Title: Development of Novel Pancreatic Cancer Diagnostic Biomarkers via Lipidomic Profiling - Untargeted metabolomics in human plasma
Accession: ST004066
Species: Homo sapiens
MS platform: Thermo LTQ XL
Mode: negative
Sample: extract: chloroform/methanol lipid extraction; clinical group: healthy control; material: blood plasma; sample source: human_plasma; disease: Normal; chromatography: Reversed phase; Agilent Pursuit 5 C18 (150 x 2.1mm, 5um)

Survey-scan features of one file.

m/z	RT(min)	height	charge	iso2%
685.6	14.93	3.4e4	-	-
316.9	14.96	1.9e4	-	-
187.1	15.40	4.6e4	-	-
187.1	15.52	4.3e4	-	-
313.3	15.52	2.5e4	-	-
138.0	15.52	2.2e4	-	-
327.3	15.56	2.3e4	-	-
187.1	15.59	4.3e4	-	-
170.9	15.62	2.0e4	-	-
327.3	15.96	2.1e4	-	-
187.1	16.07	4.3e4	-	-
187.1	16.25	4.2e4	-	-
187.1	16.35	4.8e4	-	-
227.0	16.70	1.9e4	-	-
187.1	16.91	4.0e4	-	-
243.2	17.03	3.4e4	-	-
187.1	17.07	3.3e4	-	-
139.0	17.34	4.0e4	-	-
119.9	17.46	6.0e4	-	-
229.2	17.48	2.7e4	-	-
147.0	17.60	9.1e4	-	-
94.9	17.70	2.7e4	-	-
92.9	17.71	2.6e4	-	-
238.9	17.82	1.5e5	-	-
170.9	17.82	8.9e4	-	-
105.0	17.82	7.0e4	-	-
306.9	17.83	7.5e4	-	-
316.9	17.86	1.1e5	-	-
181.0	17.87	2.7e5	-	-
249.0	17.87	2.6e5	-	-
310.9	17.87	9.4e4	-	-
362.9	17.87	7.2e4	-	-
295.0	17.88	1.2e5	-	-
227.0	17.91	2.6e5	-	-
242.9	17.92	2.5e5	-	-
216.9	17.92	1.1e5	-	-
159.0	17.93	4.4e5	-	-
273.0	17.93	8.7e4	-	-
288.9	17.95	1.6e5	-	-
161.0	17.95	7.4e4	-	-
